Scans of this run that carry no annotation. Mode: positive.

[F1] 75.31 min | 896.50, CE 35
BEGIN PEAKS
[545.463, 1.000]
[681.487, 0.854]
[723.726, 0.764]
[602.827, 0.356]
[878.754, 0.209]
[840.227, 0.151]
END PEAKS

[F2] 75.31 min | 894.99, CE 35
BEGIN PEAKS
[726.125, 1.000]
[876.102, 0.412]
[568.013, 0.392]
[858.223, 0.376]
[743.964, 0.312]
[424.428, 0.285]
[566.651, 0.170]
[586.425, 0.144]
[613.252, 0.123]
[600.347, 0.123]
END PEAKS

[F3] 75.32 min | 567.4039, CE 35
BEGIN PEAKS
[423.437, 1.000]
[546.188, 0.111]
[269.241, 0.087]
[435.378, 0.071]
[549.448, 0.058]
[189.074, 0.054]
[536.869, 0.045]
END PEAKS

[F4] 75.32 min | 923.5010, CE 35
BEGIN PEAKS
[904.670, 1.000]
[725.296, 0.770]
[335.248, 0.612]
[857.657, 0.569]
[645.719, 0.551]
[581.256, 0.550]
[742.807, 0.358]
[599.380, 0.294]
[443.352, 0.226]
[691.613, 0.217]
END PEAKS

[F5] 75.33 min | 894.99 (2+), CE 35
BEGIN PEAKS
[424.358, 1.000]
[726.117, 0.745]
[600.356, 0.710]
[562.354, 0.673]
[582.400, 0.598]
[744.125, 0.570]
[568.022, 0.557]
[585.989, 0.523]
[567.349, 0.399]
[392.965, 0.395]
END PEAKS

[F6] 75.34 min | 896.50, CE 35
BEGIN PEAKS
[860.599, 1.000]
[307.951, 0.948]
[877.723, 0.671]
[865.867, 0.625]
[878.636, 0.530]
[443.207, 0.405]
[861.355, 0.396]
[832.852, 0.377]
[557.368, 0.319]
[482.316, 0.253]
END PEAKS

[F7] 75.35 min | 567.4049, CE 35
BEGIN PEAKS
[423.224, 1.000]
[548.545, 0.129]
[550.634, 0.084]
[502.293, 0.064]
[438.479, 0.054]
[493.211, 0.051]
[405.394, 0.050]
[437.462, 0.048]
[463.169, 0.046]
[546.258, 0.046]
END PEAKS

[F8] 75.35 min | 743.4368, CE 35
BEGIN PEAKS
[552.414, 1.000]
[600.560, 0.857]
[423.688, 0.541]
[626.503, 0.450]
[727.455, 0.395]
[646.567, 0.351]
[685.618, 0.340]
[353.204, 0.312]
[652.596, 0.312]
[641.884, 0.306]
END PEAKS

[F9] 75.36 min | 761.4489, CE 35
BEGIN PEAKS
[714.842, 1.000]
[690.497, 0.812]
[543.976, 0.520]
[744.475, 0.423]
[727.408, 0.390]
[430.951, 0.347]
[733.706, 0.303]
[474.268, 0.266]
END PEAKS

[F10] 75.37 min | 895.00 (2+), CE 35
BEGIN PEAKS
[876.246, 1.000]
[582.137, 0.949]
[744.023, 0.858]
[424.279, 0.785]
[351.076, 0.704]
[567.640, 0.701]
[726.069, 0.696]
[586.085, 0.492]
[762.073, 0.430]
[442.617, 0.378]
END PEAKS

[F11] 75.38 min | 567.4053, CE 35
BEGIN PEAKS
[423.443, 1.000]
[405.378, 0.187]
[537.399, 0.129]
[549.397, 0.056]
[195.146, 0.054]
[507.672, 0.052]
[493.748, 0.041]
[207.222, 0.036]
[325.207, 0.035]
[425.672, 0.032]
END PEAKS

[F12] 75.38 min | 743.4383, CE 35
BEGIN PEAKS
[490.392, 1.000]
[599.053, 0.886]
[600.119, 0.772]
[582.325, 0.637]
[726.922, 0.608]
[603.718, 0.450]
[674.781, 0.313]
END PEAKS

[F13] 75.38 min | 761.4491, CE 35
BEGIN PEAKS
[584.431, 1.000]
[744.375, 0.895]
[644.236, 0.889]
[743.674, 0.844]
[730.164, 0.792]
[561.617, 0.584]
[731.877, 0.583]
END PEAKS

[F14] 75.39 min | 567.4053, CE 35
BEGIN PEAKS
[424.446, 1.000]
[325.886, 0.328]
[213.141, 0.285]
[336.143, 0.204]
[551.304, 0.192]
[523.870, 0.173]
[200.988, 0.156]
[227.271, 0.127]
[550.556, 0.120]
[464.280, 0.120]
END PEAKS

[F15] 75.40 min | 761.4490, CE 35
BEGIN PEAKS
[680.147, 1.000]
[520.754, 0.694]
[390.009, 0.529]
[500.060, 0.479]
END PEAKS

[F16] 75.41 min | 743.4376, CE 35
BEGIN PEAKS
[311.103, 1.000]
[725.999, 0.956]
[237.023, 0.378]
[600.454, 0.285]
[227.894, 0.239]
[727.458, 0.239]
END PEAKS

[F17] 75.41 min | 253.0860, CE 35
BEGIN PEAKS
[151.089, 1.000]
[235.154, 0.544]
[238.124, 0.495]
[151.941, 0.363]
[225.232, 0.196]
[217.226, 0.191]
[155.087, 0.190]
[156.832, 0.093]
[195.124, 0.069]
[225.951, 0.058]
END PEAKS

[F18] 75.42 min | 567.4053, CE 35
BEGIN PEAKS
[424.289, 1.000]
[550.651, 0.406]
[423.397, 0.383]
[501.844, 0.228]
[269.257, 0.196]
[452.410, 0.151]
[551.412, 0.144]
END PEAKS

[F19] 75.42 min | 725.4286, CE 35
BEGIN PEAKS
[581.348, 1.000]
[706.466, 0.059]
[405.381, 0.030]
END PEAKS

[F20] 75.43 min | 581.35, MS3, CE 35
BEGIN PEAKS
[405.478, 1.000]
[403.536, 0.267]
[363.418, 0.216]
[213.072, 0.152]
[229.240, 0.146]
[459.358, 0.118]
[283.450, 0.110]
[269.111, 0.101]
[407.521, 0.096]
[563.561, 0.093]
END PEAKS

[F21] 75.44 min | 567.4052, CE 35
BEGIN PEAKS
[423.402, 1.000]
[550.389, 0.716]
[424.405, 0.691]
[551.320, 0.212]
[437.065, 0.174]
[454.156, 0.172]
[199.203, 0.159]
[207.028, 0.137]
[478.503, 0.116]
[538.641, 0.105]
END PEAKS

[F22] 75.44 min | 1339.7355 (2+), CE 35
BEGIN PEAKS
[1995.470, 1.000]
[1998.804, 0.759]
[1985.827, 0.643]
[1823.473, 0.462]
[1979.467, 0.434]
[1949.867, 0.399]
[1966.248, 0.370]
[1920.948, 0.336]
[1983.739, 0.288]
[1894.955, 0.234]
END PEAKS

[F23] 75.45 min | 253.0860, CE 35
BEGIN PEAKS
[150.967, 1.000]
[235.154, 0.593]
[238.009, 0.442]
[225.065, 0.264]
[217.259, 0.179]
[178.973, 0.094]
[165.186, 0.089]
[184.988, 0.077]
[108.979, 0.074]
[183.075, 0.074]
END PEAKS

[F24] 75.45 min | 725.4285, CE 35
BEGIN PEAKS
[581.352, 1.000]
[405.341, 0.040]
[707.312, 0.037]
END PEAKS

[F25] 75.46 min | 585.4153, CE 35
BEGIN PEAKS
[442.947, 1.000]
[493.408, 0.584]
[566.045, 0.371]
[567.317, 0.358]
[568.279, 0.339]
[496.953, 0.330]
[318.184, 0.306]
[550.325, 0.298]
[441.359, 0.273]
[269.976, 0.236]
END PEAKS

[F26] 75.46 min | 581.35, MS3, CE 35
BEGIN PEAKS
[405.371, 1.000]
[269.288, 0.295]
[255.204, 0.270]
[229.357, 0.245]
[393.111, 0.219]
[365.246, 0.208]
[217.079, 0.176]
[283.296, 0.158]
[309.769, 0.157]
[443.343, 0.149]
END PEAKS

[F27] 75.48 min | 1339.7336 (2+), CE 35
BEGIN PEAKS
[1976.308, 1.000]
[1990.636, 0.747]
[1970.908, 0.542]
[1798.175, 0.231]
[1980.156, 0.199]
[1973.421, 0.130]
[1975.438, 0.123]
[1941.787, 0.110]
[1988.710, 0.107]
[1998.345, 0.098]
END PEAKS

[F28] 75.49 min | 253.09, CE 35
BEGIN PEAKS
[150.925, 1.000]
[235.143, 0.773]
[238.139, 0.600]
[217.135, 0.366]
[129.055, 0.193]
[251.073, 0.184]
[197.240, 0.171]
[225.101, 0.159]
[195.890, 0.137]
[226.163, 0.124]
END PEAKS

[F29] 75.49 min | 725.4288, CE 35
BEGIN PEAKS
[581.383, 1.000]
[405.456, 0.101]
[707.476, 0.074]
[706.470, 0.045]
[582.039, 0.042]
[227.173, 0.034]
[598.960, 0.031]
END PEAKS

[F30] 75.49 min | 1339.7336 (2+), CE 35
BEGIN PEAKS
[1987.415, 1.000]
[1978.675, 0.425]
[1998.168, 0.213]
[1894.041, 0.119]
[1966.516, 0.115]
[1981.011, 0.096]
[1938.843, 0.089]
[1948.114, 0.087]
[1955.597, 0.081]
[1866.187, 0.075]
END PEAKS

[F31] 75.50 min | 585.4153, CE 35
BEGIN PEAKS
[563.345, 1.000]
[567.500, 0.863]
[542.245, 0.846]
[344.163, 0.806]
[566.562, 0.697]
[514.473, 0.605]
[272.149, 0.604]
[303.031, 0.558]
[243.280, 0.528]
[576.340, 0.432]
END PEAKS

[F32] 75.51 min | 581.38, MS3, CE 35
BEGIN PEAKS
[405.373, 1.000]
[399.372, 0.325]
[217.210, 0.252]
[363.327, 0.184]
[552.077, 0.165]
[201.181, 0.158]
[575.173, 0.148]
[187.218, 0.146]
[417.500, 0.143]
[377.272, 0.126]
END PEAKS

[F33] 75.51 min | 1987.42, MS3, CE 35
BEGIN PEAKS
[1966.871, 1.000]
[1928.080, 0.749]
[1975.351, 0.323]
[1958.828, 0.110]
[1930.667, 0.097]
[1965.595, 0.092]
[1905.652, 0.086]
[1969.267, 0.071]
[1786.833, 0.065]
[1887.543, 0.064]
END PEAKS

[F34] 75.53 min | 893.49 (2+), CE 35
BEGIN PEAKS
[793.213, 1.000]
[549.598, 0.965]
[1517.591, 0.688]
[875.399, 0.579]
[581.670, 0.568]
[857.761, 0.524]
[1478.526, 0.490]
[446.501, 0.338]
[423.314, 0.288]
[855.851, 0.245]
END PEAKS

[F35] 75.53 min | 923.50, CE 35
BEGIN PEAKS
[423.336, 1.000]
[701.359, 0.691]
[566.306, 0.628]
[702.589, 0.562]
[861.289, 0.554]
[594.508, 0.553]
[790.659, 0.505]
[620.142, 0.503]
[887.780, 0.325]
[823.273, 0.286]
END PEAKS

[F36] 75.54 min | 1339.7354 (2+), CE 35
BEGIN PEAKS
[1876.510, 1.000]
[1931.147, 0.693]
[1998.339, 0.431]
[1999.512, 0.337]
[1981.845, 0.274]
[1910.697, 0.201]
[1919.037, 0.155]
[1968.085, 0.108]
[1974.247, 0.105]
[1953.399, 0.100]
END PEAKS

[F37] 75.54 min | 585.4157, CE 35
BEGIN PEAKS
[567.609, 1.000]
[576.381, 0.847]
[566.959, 0.840]
[215.013, 0.400]
[353.219, 0.366]
[223.107, 0.340]
[255.107, 0.339]
[550.291, 0.256]
[568.424, 0.252]
[187.137, 0.252]
END PEAKS

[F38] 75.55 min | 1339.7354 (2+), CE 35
BEGIN PEAKS
[1983.780, 1.000]
[1949.510, 0.376]
[1970.752, 0.342]
[1953.631, 0.194]
[1990.438, 0.178]
[1981.511, 0.141]
[1998.362, 0.100]
[1948.598, 0.092]
[1927.948, 0.078]
[1984.635, 0.073]
END PEAKS

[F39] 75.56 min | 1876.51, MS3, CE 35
BEGIN PEAKS
[1721.155, 1.000]
[1858.577, 0.358]
[1844.504, 0.332]
[1863.551, 0.169]
[1131.964, 0.149]
[1812.551, 0.116]
[1669.215, 0.096]
[1841.843, 0.073]
[1866.962, 0.068]
[1749.441, 0.064]
END PEAKS

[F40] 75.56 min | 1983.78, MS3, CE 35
BEGIN PEAKS
[1974.754, 1.000]
[1912.012, 0.909]
[1956.284, 0.765]
[1878.602, 0.401]
[1904.843, 0.294]
[1967.422, 0.189]
[1881.250, 0.144]
[1902.740, 0.132]
[1932.179, 0.104]
[1965.248, 0.103]
END PEAKS

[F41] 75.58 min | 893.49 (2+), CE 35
BEGIN PEAKS
[1742.101, 1.000]
[1763.197, 0.625]
[567.108, 0.334]
[733.570, 0.216]
[679.513, 0.214]
[418.017, 0.131]
[423.183, 0.118]
[1754.692, 0.099]
[1777.123, 0.096]
[663.774, 0.092]
END PEAKS

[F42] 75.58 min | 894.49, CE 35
BEGIN PEAKS
[725.216, 1.000]
[423.418, 0.937]
[567.036, 0.705]
[760.856, 0.499]
[584.936, 0.387]
[581.327, 0.326]
[742.628, 0.257]
[405.425, 0.200]
[857.407, 0.192]
[441.312, 0.171]
END PEAKS

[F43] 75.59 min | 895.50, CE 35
BEGIN PEAKS
[673.543, 1.000]
[605.013, 0.578]
[841.624, 0.474]
[851.482, 0.424]
[570.655, 0.276]
END PEAKS

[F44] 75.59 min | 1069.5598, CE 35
BEGIN PEAKS
[821.420, 1.000]
[803.288, 0.812]
[1050.792, 0.778]
[577.458, 0.395]
END PEAKS

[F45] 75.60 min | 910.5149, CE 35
BEGIN PEAKS
[550.504, 1.000]
[491.555, 0.608]
[792.851, 0.586]
[882.520, 0.527]
[732.147, 0.498]
[734.799, 0.433]
[652.145, 0.347]
[891.630, 0.338]
[832.845, 0.294]
[892.490, 0.274]
END PEAKS

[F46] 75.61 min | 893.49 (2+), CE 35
BEGIN PEAKS
[423.552, 1.000]
[875.738, 0.409]
[1755.327, 0.375]
[373.566, 0.216]
[567.203, 0.196]
[1762.813, 0.151]
[1745.125, 0.117]
[856.463, 0.055]
[405.114, 0.043]
END PEAKS

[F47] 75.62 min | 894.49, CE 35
BEGIN PEAKS
[292.312, 1.000]
[622.425, 0.592]
[725.050, 0.435]
[539.486, 0.343]
[809.922, 0.328]
[837.367, 0.315]
[600.297, 0.258]
[767.345, 0.236]
[442.423, 0.209]
[553.337, 0.110]
END PEAKS

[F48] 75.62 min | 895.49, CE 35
BEGIN PEAKS
[723.768, 1.000]
[776.560, 0.820]
[877.362, 0.513]
[773.383, 0.441]
[667.364, 0.300]
[657.119, 0.252]
[851.566, 0.252]
[737.098, 0.229]
END PEAKS

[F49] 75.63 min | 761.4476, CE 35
BEGIN PEAKS
[333.591, 1.000]
[585.616, 0.537]
[291.048, 0.399]
[332.079, 0.217]
[384.542, 0.149]
END PEAKS

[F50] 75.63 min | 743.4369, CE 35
BEGIN PEAKS
[599.280, 1.000]
[581.239, 0.547]
[705.155, 0.269]
[567.266, 0.262]
[725.447, 0.246]
[622.915, 0.228]
[699.451, 0.183]
[423.502, 0.137]
[471.068, 0.065]
[571.055, 0.051]
END PEAKS

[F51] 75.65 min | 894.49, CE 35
BEGIN PEAKS
[581.615, 1.000]
[681.084, 0.928]
[877.115, 0.648]
[819.078, 0.501]
[353.172, 0.365]
[615.214, 0.330]
[805.715, 0.225]
END PEAKS

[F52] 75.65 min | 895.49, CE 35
BEGIN PEAKS
[819.612, 1.000]
[877.330, 0.847]
[661.382, 0.648]
[593.378, 0.468]
[368.694, 0.295]
[330.274, 0.259]
[878.090, 0.195]
[621.179, 0.187]
[591.160, 0.175]
[423.235, 0.115]
END PEAKS

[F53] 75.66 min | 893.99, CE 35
BEGIN PEAKS
[742.912, 1.000]
[423.385, 0.877]
[581.490, 0.824]
[725.175, 0.559]
[567.294, 0.422]
[566.543, 0.377]
[875.580, 0.286]
[760.738, 0.228]
[563.282, 0.225]
[617.124, 0.221]
END PEAKS

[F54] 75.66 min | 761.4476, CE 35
BEGIN PEAKS
[743.804, 1.000]
[673.021, 0.495]
[537.328, 0.424]
[400.731, 0.394]
[707.643, 0.251]
[417.412, 0.198]
[680.793, 0.141]
[239.286, 0.141]
[725.573, 0.129]
[449.020, 0.121]
END PEAKS

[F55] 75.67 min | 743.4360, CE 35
BEGIN PEAKS
[725.391, 1.000]
[599.269, 0.438]
[703.760, 0.359]
[405.323, 0.301]
[613.817, 0.153]
[584.479, 0.135]
[583.486, 0.128]
[313.296, 0.104]
[422.873, 0.090]
[556.347, 0.079]
END PEAKS

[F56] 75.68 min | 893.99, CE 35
BEGIN PEAKS
[725.307, 1.000]
[423.403, 0.670]
[742.646, 0.325]
[743.349, 0.272]
[567.328, 0.240]
[875.131, 0.199]
[581.285, 0.197]
[584.717, 0.144]
[549.020, 0.138]
[598.907, 0.114]
END PEAKS

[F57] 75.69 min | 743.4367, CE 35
BEGIN PEAKS
[599.410, 1.000]
[725.153, 0.160]
[639.312, 0.118]
[335.360, 0.108]
[407.310, 0.100]
[679.545, 0.099]
[489.854, 0.092]
[629.157, 0.073]
[321.166, 0.059]
[423.200, 0.058]
END PEAKS

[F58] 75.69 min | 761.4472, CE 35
BEGIN PEAKS
[461.806, 1.000]
[742.394, 0.902]
[744.636, 0.864]
[373.254, 0.662]
[599.623, 0.501]
[759.921, 0.413]
[743.560, 0.366]
[516.292, 0.281]
[562.865, 0.221]
[345.195, 0.191]
END PEAKS

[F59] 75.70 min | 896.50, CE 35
BEGIN PEAKS
[850.300, 1.000]
[752.794, 0.845]
[819.073, 0.691]
[565.661, 0.545]
[680.421, 0.435]
[668.338, 0.366]
[878.722, 0.324]
[852.920, 0.318]
END PEAKS

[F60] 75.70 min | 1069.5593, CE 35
BEGIN PEAKS
[691.256, 1.000]
[750.415, 0.762]
[990.656, 0.749]
[410.796, 0.614]
[670.133, 0.373]
[837.602, 0.360]
[1051.242, 0.241]
[972.919, 0.114]
END PEAKS

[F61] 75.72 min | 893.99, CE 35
BEGIN PEAKS
[423.282, 1.000]
[725.040, 0.812]
[761.134, 0.779]
[743.031, 0.763]
[567.068, 0.644]
[581.640, 0.576]
[584.687, 0.483]
[599.310, 0.349]
[441.286, 0.176]
[876.207, 0.163]
END PEAKS

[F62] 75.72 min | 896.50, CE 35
BEGIN PEAKS
[879.012, 1.000]
[439.274, 0.761]
[824.151, 0.621]
[462.941, 0.589]
[860.400, 0.534]
[859.499, 0.468]
[570.069, 0.441]
[542.484, 0.429]
[765.336, 0.254]
END PEAKS

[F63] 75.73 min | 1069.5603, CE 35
BEGIN PEAKS
[549.045, 1.000]
[832.511, 0.844]
[437.707, 0.503]
[1050.327, 0.457]
END PEAKS

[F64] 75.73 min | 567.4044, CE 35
BEGIN PEAKS
[549.274, 1.000]
[395.670, 0.277]
[405.394, 0.269]
[538.245, 0.254]
[521.411, 0.250]
[416.992, 0.213]
[467.227, 0.199]
[531.271, 0.149]
[287.011, 0.135]
[209.219, 0.130]
END PEAKS

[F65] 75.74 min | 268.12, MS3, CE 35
BEGIN PEAKS
[212.033, 1.000]
[252.113, 0.060]
END PEAKS

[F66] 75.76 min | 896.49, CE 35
BEGIN PEAKS
[834.160, 1.000]
[631.559, 0.561]
[436.214, 0.421]
[860.544, 0.390]
[849.868, 0.351]
[859.310, 0.304]
[808.477, 0.289]
[617.994, 0.243]
[878.491, 0.196]
END PEAKS

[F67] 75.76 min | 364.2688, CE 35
BEGIN PEAKS
[346.088, 1.000]
[197.161, 0.237]
[277.298, 0.203]
[139.127, 0.197]
[347.245, 0.185]
[106.924, 0.172]
[315.246, 0.116]
[165.022, 0.114]
[140.924, 0.111]
[121.112, 0.107]
END PEAKS

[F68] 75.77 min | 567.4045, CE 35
BEGIN PEAKS
[423.475, 1.000]
[549.389, 0.909]
[531.339, 0.455]
[463.205, 0.393]
[405.491, 0.365]
[550.386, 0.223]
[309.282, 0.181]
[485.213, 0.163]
[321.272, 0.154]
[338.244, 0.151]
END PEAKS

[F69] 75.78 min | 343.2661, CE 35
BEGIN PEAKS
[325.283, 1.000]
END PEAKS

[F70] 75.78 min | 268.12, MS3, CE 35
BEGIN PEAKS
[212.043, 1.000]
[252.117, 0.075]
END PEAKS

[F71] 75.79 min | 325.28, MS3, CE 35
BEGIN PEAKS
[307.302, 1.000]
[247.270, 0.358]
[210.993, 0.150]
[170.922, 0.094]
[209.181, 0.081]
[197.165, 0.075]
[289.376, 0.074]
[169.214, 0.065]
[243.150, 0.046]
[135.222, 0.046]
END PEAKS

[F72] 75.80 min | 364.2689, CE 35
BEGIN PEAKS
[346.223, 1.000]
[347.162, 0.474]
[127.036, 0.205]
[275.963, 0.177]
[167.115, 0.176]
[301.123, 0.161]
[355.079, 0.156]
[145.126, 0.125]
[140.995, 0.120]
[143.141, 0.119]
END PEAKS

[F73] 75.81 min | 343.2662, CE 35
BEGIN PEAKS
[325.243, 1.000]
[307.175, 0.035]
END PEAKS

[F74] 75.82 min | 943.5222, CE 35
BEGIN PEAKS
[435.458, 1.000]
[489.315, 0.315]
[809.349, 0.251]
[533.223, 0.246]
[925.445, 0.148]
END PEAKS

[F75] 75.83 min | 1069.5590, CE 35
BEGIN PEAKS
[924.384, 1.000]
[1052.138, 0.562]
[733.673, 0.364]
[911.626, 0.220]
[874.062, 0.197]
[991.354, 0.093]
END PEAKS

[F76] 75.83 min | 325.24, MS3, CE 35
BEGIN PEAKS
[307.302, 1.000]
[247.231, 0.313]
[225.209, 0.131]
[193.042, 0.078]
[129.148, 0.064]
[265.460, 0.060]
[143.011, 0.054]
[94.996, 0.053]
[151.062, 0.049]
[171.042, 0.049]
END PEAKS

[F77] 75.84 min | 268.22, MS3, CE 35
BEGIN PEAKS
[212.162, 1.000]
[252.098, 0.050]
END PEAKS

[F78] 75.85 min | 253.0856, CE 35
BEGIN PEAKS
[151.057, 1.000]
[225.090, 0.383]
[238.061, 0.225]
[217.081, 0.197]
[152.023, 0.085]
[188.908, 0.068]
[197.169, 0.055]
[129.016, 0.054]
[110.991, 0.052]
[207.036, 0.051]
END PEAKS

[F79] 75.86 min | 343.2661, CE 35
BEGIN PEAKS
[325.243, 1.000]
END PEAKS

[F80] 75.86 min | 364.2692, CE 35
BEGIN PEAKS
[346.228, 1.000]
[347.238, 0.468]
[300.873, 0.347]
[345.201, 0.307]
[185.185, 0.206]
[319.296, 0.140]
[202.952, 0.135]
[121.102, 0.118]
[312.363, 0.116]
[223.215, 0.099]
END PEAKS

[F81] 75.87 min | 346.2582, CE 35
BEGIN PEAKS
[328.304, 1.000]
[293.320, 0.425]
[329.308, 0.410]
[275.079, 0.373]
[298.354, 0.323]
[235.077, 0.185]
[196.968, 0.160]
[310.131, 0.144]
[253.153, 0.144]
[304.760, 0.121]
END PEAKS

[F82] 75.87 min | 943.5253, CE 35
BEGIN PEAKS
[611.217, 1.000]
[925.617, 0.971]
[835.898, 0.628]
[797.142, 0.286]
[506.354, 0.173]
END PEAKS

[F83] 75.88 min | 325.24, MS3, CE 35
BEGIN PEAKS
[307.278, 1.000]
[247.200, 0.479]
[185.027, 0.171]
[225.138, 0.161]
[168.947, 0.114]
[129.106, 0.112]
[171.085, 0.106]
[241.331, 0.100]
[121.061, 0.077]
[243.077, 0.074]
END PEAKS

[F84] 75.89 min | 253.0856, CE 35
BEGIN PEAKS
[150.922, 1.000]
[235.145, 0.855]
[225.085, 0.358]
[238.082, 0.168]
[217.164, 0.154]
[197.071, 0.123]
[141.085, 0.112]
[211.032, 0.104]
[166.963, 0.093]
[143.062, 0.079]
END PEAKS

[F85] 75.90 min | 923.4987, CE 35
BEGIN PEAKS
[725.258, 1.000]
[567.080, 0.869]
[905.457, 0.866]
[599.089, 0.645]
[423.447, 0.633]
[405.361, 0.575]
[293.767, 0.561]
[744.030, 0.427]
[683.488, 0.424]
[263.177, 0.419]
END PEAKS

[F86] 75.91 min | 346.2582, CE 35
BEGIN PEAKS
[328.262, 1.000]
[329.124, 0.772]
[293.162, 0.713]
[252.987, 0.388]
[217.218, 0.335]
[297.112, 0.267]
[310.302, 0.234]
[241.065, 0.221]
[326.165, 0.195]
[310.958, 0.192]
END PEAKS

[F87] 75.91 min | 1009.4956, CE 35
BEGIN PEAKS
[589.663, 1.000]
END PEAKS

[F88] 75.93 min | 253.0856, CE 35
BEGIN PEAKS
[151.010, 1.000]
[235.171, 0.619]
[238.088, 0.259]
[225.158, 0.228]
[152.068, 0.078]
[206.977, 0.078]
[175.070, 0.056]
[239.119, 0.055]
[197.105, 0.054]
[128.952, 0.042]
END PEAKS

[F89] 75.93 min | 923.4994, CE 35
BEGIN PEAKS
[725.258, 1.000]
[562.408, 0.816]
[805.489, 0.779]
[432.936, 0.698]
[581.415, 0.636]
[669.467, 0.418]
END PEAKS

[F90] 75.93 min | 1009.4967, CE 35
BEGIN PEAKS
[546.212, 1.000]
[973.185, 0.951]
[974.508, 0.776]
[501.607, 0.686]
[873.557, 0.625]
[879.059, 0.588]
[401.818, 0.513]
[785.703, 0.287]
END PEAKS

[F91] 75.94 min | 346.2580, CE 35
BEGIN PEAKS
[328.058, 1.000]
[275.290, 0.584]
[293.146, 0.556]
[328.868, 0.427]
[310.911, 0.304]
[335.022, 0.260]
[310.136, 0.168]
[283.012, 0.164]
[241.142, 0.160]
[297.091, 0.146]
END PEAKS

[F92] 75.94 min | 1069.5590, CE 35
BEGIN PEAKS
[1051.941, 1.000]
[636.219, 0.857]
[722.217, 0.679]
[871.221, 0.604]
[833.404, 0.582]
[1034.926, 0.324]
[893.334, 0.271]
[1009.962, 0.226]
END PEAKS

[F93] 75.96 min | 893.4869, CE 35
BEGIN PEAKS
[857.400, 1.000]
[875.287, 0.554]
[819.302, 0.296]
[829.383, 0.197]
END PEAKS

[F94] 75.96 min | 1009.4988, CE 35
BEGIN PEAKS
[721.278, 1.000]
[972.364, 0.654]
[778.705, 0.653]
[571.569, 0.461]
[798.214, 0.391]
[949.381, 0.201]
END PEAKS

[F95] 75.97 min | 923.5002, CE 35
BEGIN PEAKS
[725.246, 1.000]
[423.296, 0.625]
[904.682, 0.617]
[365.150, 0.569]
[868.613, 0.198]
[566.509, 0.187]
[879.703, 0.176]
[329.243, 0.162]
[575.237, 0.155]
[441.209, 0.152]
END PEAKS

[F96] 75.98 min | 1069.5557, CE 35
BEGIN PEAKS
[1031.941, 1.000]
[1035.060, 0.608]
END PEAKS

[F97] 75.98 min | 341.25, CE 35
BEGIN PEAKS
[323.282, 1.000]
[247.249, 0.080]
[121.070, 0.037]
[324.185, 0.035]
[257.103, 0.033]
END PEAKS

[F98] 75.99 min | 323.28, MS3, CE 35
BEGIN PEAKS
[305.259, 1.000]
[183.121, 0.618]
[247.340, 0.562]
[245.410, 0.417]
[267.133, 0.249]
[169.096, 0.247]
[194.988, 0.214]
[295.252, 0.183]
[223.215, 0.135]
[120.919, 0.131]
END PEAKS

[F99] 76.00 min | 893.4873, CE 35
BEGIN PEAKS
[666.551, 1.000]
[437.170, 0.714]
[735.401, 0.634]
[741.486, 0.589]
[562.136, 0.501]
[875.774, 0.476]
[817.242, 0.467]
[743.463, 0.425]
[373.217, 0.362]
[286.207, 0.326]
END PEAKS

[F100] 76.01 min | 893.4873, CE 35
BEGIN PEAKS
[877.110, 1.000]
[780.831, 0.913]
[857.215, 0.775]
[748.316, 0.746]
[738.504, 0.733]
[876.389, 0.710]
[858.165, 0.681]
[661.545, 0.601]
[812.494, 0.447]
[397.342, 0.443]
END PEAKS

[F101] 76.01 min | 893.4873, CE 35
BEGIN PEAKS
[749.100, 1.000]
[877.131, 0.510]
END PEAKS

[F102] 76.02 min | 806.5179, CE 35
BEGIN PEAKS
[788.403, 1.000]
[789.214, 0.421]
[669.428, 0.232]
[629.993, 0.218]
[770.099, 0.193]
[770.733, 0.176]
[331.131, 0.146]
[734.319, 0.138]
[771.446, 0.120]
[611.645, 0.106]
END PEAKS

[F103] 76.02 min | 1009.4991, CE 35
BEGIN PEAKS
[955.352, 1.000]
[682.586, 0.922]
[569.664, 0.613]
[696.997, 0.391]
[678.257, 0.335]
[786.544, 0.303]
[377.177, 0.258]
[626.974, 0.244]
[817.651, 0.151]
[776.130, 0.134]
END PEAKS

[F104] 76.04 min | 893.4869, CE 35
BEGIN PEAKS
[735.533, 1.000]
[874.383, 0.943]
[871.319, 0.927]
[611.493, 0.881]
[727.922, 0.832]
[774.534, 0.767]
[433.962, 0.757]
[849.549, 0.687]
[748.193, 0.549]
[745.930, 0.487]
END PEAKS

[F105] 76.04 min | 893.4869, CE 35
BEGIN PEAKS
[795.468, 1.000]
[678.717, 0.514]
[454.312, 0.486]
[876.725, 0.379]
[568.460, 0.273]
[858.711, 0.213]
[417.711, 0.103]
END PEAKS

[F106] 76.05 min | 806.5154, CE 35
BEGIN PEAKS
[788.206, 1.000]
[770.319, 0.332]
[789.305, 0.234]
[630.388, 0.123]
[473.249, 0.109]
[645.398, 0.088]
[331.235, 0.082]
[620.640, 0.077]
[639.730, 0.069]
[728.441, 0.060]
END PEAKS

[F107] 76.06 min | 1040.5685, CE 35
BEGIN PEAKS
[494.283, 1.000]
[743.291, 0.702]
[1022.100, 0.692]
END PEAKS

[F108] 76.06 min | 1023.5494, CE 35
BEGIN PEAKS
[764.547, 1.000]
[1013.576, 0.733]
[697.483, 0.311]
[621.490, 0.280]
[756.628, 0.260]
[486.198, 0.245]
END PEAKS

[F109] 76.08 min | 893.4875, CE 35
BEGIN PEAKS
[743.002, 1.000]
[575.931, 0.580]
[414.003, 0.508]
[876.718, 0.470]
[499.072, 0.353]
[530.944, 0.330]
[776.580, 0.285]
[796.719, 0.239]
[716.536, 0.231]
[683.436, 0.143]
END PEAKS

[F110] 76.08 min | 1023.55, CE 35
BEGIN PEAKS
[1006.019, 1.000]
[987.210, 0.725]
[893.625, 0.437]
[835.387, 0.215]
[522.769, 0.189]
[979.458, 0.158]
[926.921, 0.145]
[750.859, 0.091]
[981.629, 0.083]
[801.208, 0.076]
END PEAKS

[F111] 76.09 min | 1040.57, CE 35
BEGIN PEAKS
[974.692, 1.000]
[678.143, 0.917]
[1022.118, 0.809]
[981.698, 0.659]
[882.349, 0.338]
[941.533, 0.323]
[876.879, 0.217]
[1023.461, 0.195]
[685.388, 0.139]
[572.122, 0.138]
END PEAKS

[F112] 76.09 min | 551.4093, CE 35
BEGIN PEAKS
[407.421, 1.000]
[533.705, 0.057]
[532.937, 0.055]
[396.022, 0.051]
[362.984, 0.037]
END PEAKS

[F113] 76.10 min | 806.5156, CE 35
BEGIN PEAKS
[788.305, 1.000]
[770.492, 0.641]
[789.248, 0.377]
[670.438, 0.268]
[646.306, 0.229]
[760.197, 0.227]
[556.610, 0.224]
[614.516, 0.203]
[463.024, 0.137]
[630.414, 0.127]
END PEAKS

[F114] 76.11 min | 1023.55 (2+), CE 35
BEGIN PEAKS
[1941.584, 1.000]
[1982.503, 0.650]
[1944.639, 0.608]
[1963.663, 0.405]
[1939.010, 0.246]
[1978.435, 0.212]
[1977.460, 0.161]
[1995.904, 0.159]
[1915.005, 0.155]
[1946.350, 0.147]
END PEAKS

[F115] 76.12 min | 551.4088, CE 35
BEGIN PEAKS
[407.352, 1.000]
[532.694, 0.040]
[533.536, 0.035]
END PEAKS

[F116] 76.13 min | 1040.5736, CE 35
BEGIN PEAKS
[834.985, 1.000]
[970.270, 0.768]
END PEAKS

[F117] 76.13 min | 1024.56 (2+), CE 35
BEGIN PEAKS
[1952.582, 1.000]
[1929.742, 0.331]
[1962.358, 0.328]
[1891.967, 0.301]
[1998.977, 0.142]
[1992.797, 0.119]
[1989.628, 0.102]
[1975.722, 0.083]
[1905.293, 0.062]
[1934.934, 0.060]
END PEAKS

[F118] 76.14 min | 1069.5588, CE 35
BEGIN PEAKS
[669.294, 1.000]
[972.637, 0.773]
[990.676, 0.442]
[963.198, 0.401]
[921.460, 0.331]
[480.909, 0.265]
[1051.772, 0.137]
END PEAKS

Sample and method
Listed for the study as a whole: food metagenome, blank sample
Instrument: LTQ-FT (Thermo Fisher Scientific)
Sample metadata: organism: food metagenome; food: Tofu
Dataset: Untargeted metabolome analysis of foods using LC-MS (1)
